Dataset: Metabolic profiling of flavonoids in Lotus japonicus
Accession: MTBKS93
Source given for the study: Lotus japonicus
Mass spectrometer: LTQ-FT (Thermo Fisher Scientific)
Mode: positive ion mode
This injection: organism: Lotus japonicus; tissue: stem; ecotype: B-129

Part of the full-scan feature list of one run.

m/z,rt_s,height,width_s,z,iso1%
249.206,2764,4.4e4,12,1,16
377.043,2764,6.5e4,3,-,-
563.342,2764,1.9e4,4,-,-
1262.089,2765,7.9e4,4,-,-
562.334,2766,1.9e4,16,-,-
814.494,2767,2.5e4,11,-,-
271.188,2767,2.4e4,4,-,-
380.032,2767,2.1e4,16,-,-
235.180,2767,1.9e4,6,-,-
266.232,2768,4.8e4,30,-,-
1264.593,2769,2.8e4,10,1,17
959.520,2769,2.2e4,14,1,56
642.286,2769,2.0e4,12,-,-
249.206,2770,3.9e4,6,-,-
953.473,2770,3.9e4,19,1,54
630.793,2770,3.4e4,15,-,-
686.265,2770,1.7e4,10,-,-
810.397,2771,7.6e4,3,-,-
1263.094,2771,5.5e4,3,2,162
250.209,2772,4.3e4,3,-,-
452.191,2772,5.2e4,14,1,26
1283.565,2773,2.7e4,14,1,79
632.299,2774,3.7e4,14,-,-
378.035,2775,5.7e4,4,-,-
1139.606,2775,4.1e4,3,-,-
376.038,2777,6.5e4,17,-,-
673.272,2777,1.7e4,2,-,-
271.188,2778,2.8e4,6,-,-
378.035,2779,6.2e4,5,-,-
561.832,2779,2.9e4,122,-,-
810.393,2779,8.8e4,3,-,-
381.035,2779,2.5e4,2,-,-
249.206,2780,4.0e4,12,-,-
1139.602,2780,3.8e4,3,-,-
478.985,2782,2.2e4,3,-,-
1126.646,2783,2.8e4,3,-,-
1107.557,2784,2.4e4,10,-,-
1140.617,2785,6.7e4,4,-,-
380.033,2786,6.4e4,3,-,-
442.207,2786,2.1e4,12,-,-
378.035,2787,5.9e4,5,-,-
480.985,2788,2.5e4,2,-,-
562.334,2788,2.1e4,17,-,-
1103.492,2789,4.2e4,5,-,-
207.159,2790,1.0e5,3,-,-
814.968,2790,1.9e4,4,-,-
551.343,2790,1.6e4,2,-,-
1101.655,2790,2.5e4,5,-,-
235.180,2791,1.7e4,3,-,-
249.206,2792,3.6e4,4,-,-
271.188,2792,2.0e4,7,-,-
378.035,2794,6.2e4,9,-,-
235.180,2795,1.9e4,13,-,-
207.159,2796,1.1e5,5,-,-
249.206,2797,4.3e4,25,-,-
673.285,2798,3.7e4,10,-,-
552.790,2798,2.4e4,8,2,50
1127.560,2798,2.4e4,13,-,-
943.525,2799,3.6e4,13,1,54
325.651,2799,2.0e4,8,2,38
379.041,2800,4.6e4,3,-,-
266.232,2800,4.6e4,8,-,-
1119.557,2802,3.4e4,11,1,54
266.232,2803,4.5e4,5,-,-
271.188,2803,2.2e4,3,-,-
1251.599,2804,4.6e4,11,1,67
563.103,2804,2.6e4,10,-,-
957.505,2804,1.8e4,14,1,55
376.038,2805,7.0e4,31,-,-
378.035,2805,6.0e4,5,-,-
431.227,2805,2.2e4,11,-,-
471.220,2807,8.5e4,14,1,22
1249.620,2807,2.4e4,13,-,-
814.963,2808,2.3e4,5,-,-
271.188,2809,2.2e4,8,-,-
550.849,2812,2.1e4,61,-,-
266.232,2813,4.3e4,9,-,-
269.176,2813,3.0e4,3,-,-
930.468,2813,1.8e4,14,-,-
1102.659,2813,1.7e4,4,-,-
271.188,2816,2.2e4,12,-,-
562.836,2819,1.9e4,9,-,-
266.232,2819,4.6e4,8,-,-
562.843,2820,1.8e4,51,-,-
1128.391,2820,1.6e4,14,-,-
726.296,2821,2.4e4,11,1,34
550.848,2821,1.9e4,9,-,-
540.612,2822,4.4e4,3,-,-
249.206,2823,4.1e4,15,-,-
561.832,2823,3.2e4,119,2,66
379.036,2823,4.6e4,3,-,-
776.333,2825,2.8e4,12,1,41
235.180,2825,2.1e4,12,-,-
1102.659,2825,1.8e4,7,-,-
827.442,2827,3.3e4,23,1,40
666.333,2827,3.2e4,12,1,34
378.035,2828,6.9e4,8,-,-
550.848,2828,2.2e4,17,-,-
563.087,2828,6.3e4,6,-,-
1120.562,2828,3.0e4,3,-,-
